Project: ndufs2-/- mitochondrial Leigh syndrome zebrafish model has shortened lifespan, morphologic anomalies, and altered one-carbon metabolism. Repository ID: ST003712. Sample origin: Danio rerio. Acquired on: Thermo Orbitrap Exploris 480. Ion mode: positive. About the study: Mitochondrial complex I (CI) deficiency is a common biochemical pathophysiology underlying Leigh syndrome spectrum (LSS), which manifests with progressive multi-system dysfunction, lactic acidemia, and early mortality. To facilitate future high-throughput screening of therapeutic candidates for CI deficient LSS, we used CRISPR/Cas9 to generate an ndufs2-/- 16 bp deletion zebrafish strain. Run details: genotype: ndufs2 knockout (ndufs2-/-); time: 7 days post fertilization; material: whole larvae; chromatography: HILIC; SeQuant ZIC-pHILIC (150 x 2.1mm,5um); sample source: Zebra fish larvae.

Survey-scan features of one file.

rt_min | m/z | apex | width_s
7.84 | 787.605 | 8.9e4 | 18
7.87 | 123.055 | 1.9e6 | 16
7.87 | 702.073 | 1.2e6 | 10
7.87 | 264.119 | 9.1e5 | 13
7.87 | 564.051 | 8.1e5 | 10
7.87 | 811.114 | 7.5e5 | 9
7.87 | 361.184 | 3.6e5 | 10
7.87 | 129.066 | 3.3e5 | 14
7.87 | 580.025 | 3.0e5 | 10
7.87 | 105.068 | 2.9e5 | 11
7.87 | 833.096 | 2.2e5 | 11
7.87 | 827.088 | 2.2e5 | 6
7.87 | 958.111 | 1.9e5 | 6
7.87 | 230.140 | 1.5e5 | 16
7.87 | 272.018 | 1.4e5 | 20
7.87 | 724.055 | 1.4e5 | 7
7.87 | 332.957 | 1.3e5 | 10
7.87 | 136.112 | 1.2e5 | 27
7.89 | 152.049 | 8.6e5 | 10
7.89 | 233.114 | 6.1e5 | 24
7.89 | 185.960 | 2.9e5 | 13
7.89 | 220.064 | 2.2e5 | 7
7.89 | 849.070 | 2.1e5 | 9
7.89 | 469.071 | 1.7e5 | 10
7.89 | 423.173 | 1.6e5 | 9
7.89 | 316.055 | 1.4e5 | 10
7.89 | 204.135 | 1.3e5 | 31
7.89 | 164.092 | 1.2e5 | 7
7.89 | 724.084 | 1.0e5 | 6
7.91 | 185.033 | 1.4e6 | 13
7.91 | 413.124 | 7.1e5 | 11
7.91 | 101.060 | 5.6e5 | 10
7.91 | 178.059 | 5.6e5 | 11
7.91 | 196.047 | 4.6e5 | 11
7.91 | 169.986 | 4.2e5 | 16
7.91 | 182.085 | 1.0e5 | 11
7.91 | 214.108 | 9.8e4 | 9
7.94 | 87.055 | 7.8e5 | 10
7.94 | 203.114 | 2.8e5 | 11
7.94 | 146.165 | 2.6e5 | 26
7.94 | 586.033 | 2.0e5 | 10
7.94 | 234.003 | 1.9e5 | 7
7.94 | 194.033 | 1.9e5 | 17
7.94 | 868.176 | 1.7e5 | 11
7.94 | 218.029 | 1.6e5 | 10
7.94 | 207.015 | 1.6e5 | 10
7.94 | 258.145 | 1.5e5 | 14
7.94 | 536.149 | 9.8e4 | 7
7.96 | 260.124 | 7.2e5 | 9
7.96 | 374.131 | 7.2e5 | 11
7.96 | 116.034 | 3.6e5 | 9
7.96 | 100.076 | 3.6e5 | 14
7.96 | 191.041 | 3.4e5 | 13
7.96 | 402.110 | 3.1e5 | 6
7.96 | 177.025 | 2.7e5 | 7
7.96 | 473.120 | 2.6e5 | 9
7.96 | 269.077 | 2.4e5 | 17
7.96 | 304.151 | 1.8e5 | 26
7.96 | 313.144 | 1.1e5 | 13
7.96 | 214.130 | 9.6e4 | 6
7.99 | 189.098 | 1.8e5 | 9
7.99 | 185.038 | 1.5e5 | 7
7.99 | 389.178 | 1.5e5 | 10
7.99 | 167.049 | 1.1e5 | 6
7.99 | 124.076 | 9.9e4 | 17
8.01 | 309.095 | 1.9e6 | 6
8.01 | 200.049 | 1.5e6 | 13
8.01 | 163.072 | 9.1e5 | 9
8.01 | 240.098 | 8.4e5 | 10
8.01 | 284.124 | 3.3e5 | 11
8.01 | 146.045 | 2.4e5 | 6
8.01 | 251.070 | 2.2e5 | 26
8.01 | 351.177 | 2.1e5 | 10
8.01 | 99.055 | 2.1e5 | 23
8.01 | 788.368 | 1.9e5 | 11
8.01 | 832.116 | 1.6e5 | 13
8.01 | 546.278 | 1.6e5 | 11
8.01 | 228.233 | 1.1e5 | 27
8.01 | 87.100 | 1.1e5 | 13
8.01 | 782.569 | 8.9e4 | 18
8.01 | 300.202 | 8.8e4 | 16
8.03 | 370.053 | 8.8e5 | 10
8.03 | 688.115 | 8.0e5 | 11
8.03 | 333.177 | 5.1e5 | 10
8.03 | 352.055 | 4.5e5 | 11
8.03 | 361.172 | 4.1e5 | 10
8.03 | 327.130 | 3.6e5 | 11
8.03 | 136.062 | 3.3e5 | 48
8.03 | 386.027 | 3.0e5 | 9
8.03 | 704.089 | 2.8e5 | 11
8.03 | 368.030 | 2.5e5 | 13
8.03 | 203.062 | 2.3e5 | 9
8.03 | 172.072 | 1.7e5 | 10
8.03 | 344.228 | 1.1e5 | 7
8.03 | 190.144 | 9.1e4 | 7
8.03 | 402.162 | 8.6e4 | 6
8.06 | 212.095 | 1.8e6 | 24
8.06 | 148.060 | 1.2e6 | 6
8.06 | 288.119 | 8.7e5 | 9
8.06 | 175.108 | 6.5e5 | 11
8.06 | 268.133 | 5.8e5 | 27
8.06 | 176.140 | 5.1e5 | 30
8.06 | 248.113 | 4.6e5 | 10
8.06 | 475.241 | 4.1e5 | 11
8.06 | 266.124 | 3.8e5 | 10
8.06 | 161.092 | 3.8e5 | 11
8.06 | 219.098 | 3.1e5 | 10
8.06 | 403.133 | 3.0e5 | 43
8.06 | 156.079 | 2.7e5 | 13
8.06 | 349.068 | 2.4e5 | 10
8.06 | 203.064 | 1.9e5 | 9
8.06 | 426.048 | 1.7e5 | 7
8.06 | 637.157 | 1.6e5 | 7
8.06 | 172.120 | 1.4e5 | 17
8.06 | 277.140 | 1.4e5 | 7
8.06 | 201.072 | 1.1e5 | 33
8.06 | 710.097 | 1.1e5 | 10
8.08 | 255.098 | 8.9e5 | 9
8.08 | 366.145 | 4.8e5 | 9
8.08 | 615.176 | 4.3e5 | 9
8.08 | 150.076 | 3.9e5 | 11
8.08 | 291.065 | 3.1e5 | 9
8.08 | 97.040 | 2.6e5 | 57
8.08 | 151.097 | 1.6e5 | 63
8.08 | 290.269 | 1.1e5 | 20
8.10 | 88.039 | 8.9e5 | 10
8.10 | 179.049 | 8.0e5 | 10
8.10 | 309.089 | 6.4e5 | 10
8.10 | 649.106 | 6.1e5 | 13
8.10 | 233.059 | 5.9e5 | 10
8.10 | 246.182 | 5.7e5 | 13
8.10 | 83.060 | 3.4e5 | 28
8.10 | 553.119 | 3.0e5 | 10
8.10 | 162.022 | 2.6e5 | 11
8.10 | 363.188 | 2.4e5 | 9
8.10 | 182.081 | 2.0e5 | 41
8.10 | 149.023 | 1.8e5 | 30
8.13 | 513.140 | 1.4e6 | 11
8.13 | 258.109 | 1.0e6 | 7
8.13 | 491.158 | 7.5e5 | 9
8.13 | 531.137 | 6.0e5 | 7
8.13 | 290.088 | 5.2e5 | 10
8.13 | 238.046 | 5.0e5 | 14
8.13 | 326.109 | 4.8e5 | 10
8.13 | 198.089 | 4.7e5 | 14
8.13 | 849.199 | 4.3e5 | 9
8.13 | 233.125 | 4.0e5 | 10
8.13 | 535.122 | 3.0e5 | 14
8.13 | 198.053 | 2.6e5 | 10
8.13 | 433.205 | 2.3e5 | 9
8.13 | 871.181 | 2.1e5 | 9
8.13 | 1154.091 | 2.0e5 | 10
8.13 | 270.109 | 9.5e4 | 11
8.15 | 156.042 | 7.1e5 | 14
8.15 | 529.114 | 3.9e5 | 9
8.15 | 399.130 | 3.4e5 | 7
8.15 | 339.109 | 3.3e5 | 11
8.15 | 421.112 | 3.0e5 | 6
8.15 | 551.096 | 2.1e5 | 11
8.15 | 254.019 | 2.1e5 | 9
8.15 | 184.083 | 1.7e5 | 11
8.15 | 113.071 | 1.7e5 | 17
8.15 | 348.091 | 1.6e5 | 10
8.15 | 164.092 | 1.5e5 | 10
8.15 | 329.219 | 1.1e5 | 7
8.18 | 185.071 | 9.0e5 | 14
8.18 | 125.000 | 4.2e5 | 14
8.18 | 197.054 | 3.9e5 | 10
8.18 | 290.081 | 3.3e5 | 10
8.18 | 386.160 | 3.0e5 | 11
8.18 | 263.051 | 2.7e5 | 19
8.18 | 252.108 | 2.2e5 | 10
8.20 | 1076.909 | 8.2e5 | 7
8.20 | 1185.000 | 5.5e5 | 14
8.20 | 911.462 | 5.4e5 | 9
8.20 | 192.025 | 5.0e5 | 11
8.20 | 85.029 | 3.7e5 | 11
8.20 | 199.072 | 3.5e5 | 11
8.20 | 846.501 | 3.2e5 | 11
8.20 | 425.045 | 3.1e5 | 17
8.20 | 284.033 | 3.1e5 | 13
8.20 | 213.028 | 3.0e5 | 9
8.20 | 1175.997 | 2.7e5 | 10
8.20 | 353.109 | 2.6e5 | 7
8.20 | 170.043 | 2.6e5 | 7
8.20 | 131.047 | 2.2e5 | 7
8.20 | 115.087 | 1.6e5 | 16
8.22 | 1077.000 | 1.5e6 | 7
8.22 | 987.501 | 1.2e6 | 10
8.22 | 389.122 | 1.2e6 | 14
8.22 | 427.107 | 1.1e6 | 11
8.22 | 987.334 | 1.1e6 | 10
8.22 | 1077.273 | 1.0e6 | 9
8.22 | 1077.456 | 9.5e5 | 6
8.22 | 249.109 | 9.3e5 | 10
8.22 | 214.059 | 8.7e5 | 10
8.22 | 1076.817 | 7.5e5 | 7
8.22 | 288.075 | 7.4e5 | 9
8.22 | 1184.399 | 7.2e5 | 9
8.22 | 911.771 | 7.1e5 | 10
8.22 | 131.034 | 7.0e5 | 9
8.22 | 1077.547 | 6.7e5 | 10
8.22 | 987.250 | 6.2e5 | 7
8.22 | 1077.365 | 6.0e5 | 13
8.22 | 198.085 | 6.0e5 | 10
8.22 | 242.127 | 5.0e5 | 16
8.22 | 317.084 | 5.0e5 | 10
8.22 | 428.180 | 4.7e5 | 11
8.22 | 911.848 | 4.0e5 | 6
8.22 | 340.029 | 3.6e5 | 20
8.22 | 911.385 | 3.5e5 | 13
8.22 | 912.003 | 3.5e5 | 9
8.22 | 542.259 | 3.1e5 | 6
8.22 | 911.231 | 3.0e5 | 9
8.22 | 270.149 | 3.0e5 | 26
8.22 | 365.106 | 2.4e5 | 11
8.22 | 196.074 | 2.3e5 | 11
8.22 | 289.151 | 2.2e5 | 7
8.22 | 381.080 | 2.1e5 | 9
8.22 | 333.061 | 1.8e5 | 6
8.22 | 1042.807 | 1.7e5 | 11
8.25 | 1184.700 | 1.3e6 | 9
8.25 | 987.835 | 1.1e6 | 9
8.25 | 1184.800 | 1.0e6 | 6
8.25 | 911.539 | 8.5e5 | 7
8.25 | 405.199 | 7.6e5 | 9
8.25 | 359.193 | 5.7e5 | 10
8.25 | 1184.599 | 5.6e5 | 7
8.25 | 227.103 | 5.3e5 | 11
8.25 | 911.926 | 5.0e5 | 7
8.25 | 1076.725 | 4.9e5 | 9
8.25 | 228.135 | 4.6e5 | 9
8.25 | 405.096 | 4.2e5 | 10
8.25 | 395.162 | 4.0e5 | 14
8.25 | 171.077 | 3.5e5 | 11
8.25 | 300.007 | 3.4e5 | 11
8.25 | 375.091 | 3.3e5 | 6
8.25 | 250.051 | 3.2e5 | 11
8.25 | 207.999 | 2.9e5 | 6
8.25 | 213.099 | 2.8e5 | 16
8.25 | 449.089 | 2.5e5 | 9
8.25 | 284.134 | 1.8e5 | 28
8.25 | 808.586 | 1.7e5 | 19
8.25 | 234.077 | 1.7e5 | 36
8.27 | 987.083 | 6.6e5 | 10
8.27 | 911.617 | 6.3e5 | 14
8.27 | 911.694 | 4.6e5 | 19
8.27 | 276.167 | 4.4e5 | 7
8.27 | 345.106 | 3.8e5 | 7
8.27 | 498.233 | 3.5e5 | 6
8.27 | 264.048 | 2.0e5 | 20
8.29 | 374.097 | 1.7e6 | 9
8.29 | 358.123 | 1.3e6 | 10
8.29 | 206.049 | 9.1e5 | 10
8.29 | 404.093 | 5.9e5 | 9
8.29 | 224.059 | 5.7e5 | 10
8.29 | 319.151 | 4.5e5 | 10
8.29 | 274.069 | 4.2e5 | 9
8.29 | 263.054 | 3.9e5 | 17
8.29 | 423.101 | 3.3e5 | 9
8.29 | 148.072 | 3.2e5 | 11
8.29 | 184.079 | 3.2e5 | 14
8.29 | 272.172 | 3.1e5 | 21
8.29 | 246.157 | 2.4e5 | 23
8.32 | 166.108 | 9.9e5 | 17
8.32 | 382.111 | 9.1e5 | 9
8.32 | 98.060 | 6.1e5 | 10
8.32 | 420.067 | 2.8e5 | 10
8.32 | 306.130 | 2.5e5 | 13
8.32 | 371.134 | 8.8e4 | 10
8.34 | 228.098 | 2.2e5 | 9
8.34 | 324.131 | 2.2e5 | 9
8.37 | 288.120 | 1.7e6 | 10
8.37 | 88.039 | 8.6e5 | 10
8.37 | 282.076 | 5.6e5 | 10
8.37 | 397.081 | 2.0e5 | 7
8.37 | 324.116 | 2.0e5 | 7
8.37 | 124.087 | 1.7e5 | 23
8.37 | 291.130 | 1.4e5 | 9
8.37 | 355.159 | 1.4e5 | 11
8.39 | 333.178 | 1.5e6 | 11
8.39 | 511.097 | 1.2e6 | 10
8.39 | 117.030 | 1.0e6 | 10
8.39 | 221.026 | 7.6e5 | 13
8.39 | 270.101 | 7.3e5 | 10
8.39 | 178.059 | 6.4e5 | 9
8.39 | 172.072 | 4.2e5 | 13
8.39 | 201.087 | 3.7e5 | 9
8.39 | 527.071 | 3.2e5 | 10
8.39 | 200.041 | 3.2e5 | 11
8.39 | 672.181 | 2.9e5 | 10
8.39 | 273.109 | 2.7e5 | 16
8.39 | 139.012 | 2.7e5 | 10
8.39 | 122.083 | 2.6e5 | 9
8.39 | 345.141 | 2.2e5 | 13
8.39 | 435.037 | 2.0e5 | 10
8.39 | 514.112 | 1.9e5 | 10
8.39 | 419.063 | 1.8e5 | 11
8.39 | 98.996 | 1.6e5 | 7
8.39 | 156.079 | 1.6e5 | 14
8.39 | 533.079 | 1.4e5 | 9
8.39 | 378.072 | 1.2e5 | 9
8.39 | 290.270 | 9.4e4 | 10
8.39 | 587.268 | 9.1e4 | 7
8.41 | 293.099 | 1.3e6 | 7
8.41 | 285.120 | 1.1e6 | 11
8.41 | 507.100 | 7.2e5 | 9
8.41 | 263.124 | 2.6e5 | 9
8.41 | 195.123 | 2.5e5 | 37
8.41 | 83.022 | 2.3e5 | 9
8.41 | 306.094 | 1.3e5 | 9
8.41 | 529.082 | 1.3e5 | 9
8.41 | 160.061 | 9.7e4 | 10
8.44 | 276.120 | 9.8e5 | 9
8.44 | 331.054 | 9.7e5 | 9
8.44 | 164.056 | 3.5e5 | 10
8.44 | 136.062 | 3.2e5 | 11
8.44 | 304.115 | 2.8e5 | 9
8.44 | 248.161 | 2.2e5 | 24
8.44 | 451.108 | 1.9e5 | 6
8.44 | 289.140 | 1.6e5 | 9
8.44 | 199.041 | 1.6e5 | 9
8.44 | 341.171 | 1.5e5 | 6
8.44 | 313.115 | 1.3e5 | 7
8.44 | 289.115 | 1.3e5 | 7
8.44 | 835.605 | 1.2e5 | 11
8.44 | 282.119 | 1.1e5 | 9
8.44 | 204.045 | 1.1e5 | 13
8.46 | 331.045 | 1.9e6 | 13
8.46 | 205.082 | 7.2e5 | 9
8.46 | 237.000 | 5.6e5 | 13
8.46 | 270.109 | 5.5e5 | 11
8.46 | 247.129 | 5.4e5 | 9
8.46 | 275.136 | 3.7e5 | 10
8.46 | 346.021 | 2.7e5 | 9
8.46 | 326.096 | 2.2e5 | 10
8.46 | 480.101 | 2.0e5 | 9
8.46 | 311.091 | 2.0e5 | 7
8.46 | 342.070 | 1.8e5 | 7
8.46 | 252.974 | 1.7e5 | 10
8.46 | 1051.537 | 1.0e5 | 13
8.49 | 275.053 | 1.6e6 | 9
8.49 | 249.109 | 7.9e5 | 10
8.49 | 190.071 | 4.7e5 | 9
8.49 | 255.059 | 2.0e5 | 6
8.49 | 297.035 | 1.9e5 | 6
8.49 | 353.027 | 1.6e5 | 9
8.49 | 273.120 | 1.6e5 | 14
8.49 | 217.094 | 1.5e5 | 7
8.49 | 256.093 | 1.5e5 | 9
8.49 | 372.072 | 1.2e5 | 7
8.51 | 259.129 | 8.2e5 | 6
8.51 | 218.150 | 3.0e5 | 16
8.51 | 244.093 | 3.0e5 | 7
8.51 | 212.053 | 2.4e5 | 6
8.51 | 249.064 | 1.9e5 | 9
8.51 | 165.114 | 1.4e5 | 24
8.51 | 262.151 | 1.2e5 | 7
8.51 | 99.055 | 1.1e5 | 9
8.51 | 217.082 | 1.1e5 | 14
8.53 | 219.098 | 1.1e6 | 10
8.53 | 244.166 | 5.5e5 | 14
8.53 | 162.113 | 2.2e5 | 57
8.53 | 472.065 | 2.1e5 | 10
8.53 | 185.991 | 1.8e5 | 7
8.53 | 248.113 | 1.7e5 | 7
8.53 | 140.002 | 1.6e5 | 13
8.53 | 146.165 | 1.5e5 | 9
8.53 | 201.072 | 1.3e5 | 14
8.56 | 243.074 | 7.9e5 | 11
8.56 | 260.053 | 4.6e5 | 9
8.56 | 321.104 | 3.1e5 | 9
8.56 | 261.156 | 2.2e5 | 7
8.56 | 1176.581 | 1.7e5 | 16
8.56 | 337.078 | 1.5e5 | 7
8.56 | 234.145 | 1.4e5 | 7
8.56 | 346.010 | 1.1e5 | 11
8.58 | 305.028 | 4.3e5 | 10
8.58 | 960.910 | 2.6e5 | 7
8.58 | 195.123 | 2.6e5 | 10
8.58 | 130.086 | 2.6e5 | 9
8.58 | 460.206 | 1.9e5 | 7
8.58 | 343.013 | 1.8e5 | 6
8.58 | 297.085 | 1.6e5 | 7
8.58 | 1051.631 | 1.4e5 | 11
8.58 | 466.021 | 1.4e5 | 6
8.58 | 328.126 | 1.4e5 | 13
8.60 | 213.124 | 1.5e6 | 10
8.60 | 231.134 | 9.6e5 | 10
8.60 | 424.065 | 6.5e5 | 9
8.60 | 300.125 | 5.8e5 | 10
8.60 | 281.111 | 5.4e5 | 10
8.60 | 298.097 | 4.2e5 | 10
8.60 | 418.159 | 3.8e5 | 9
8.60 | 179.983 | 3.2e5 | 10
8.60 | 335.193 | 3.1e5 | 9
8.60 | 213.054 | 2.8e5 | 9
8.60 | 325.093 | 2.8e5 | 10
8.60 | 954.402 | 2.7e5 | 10
8.60 | 581.160 | 1.6e5 | 6
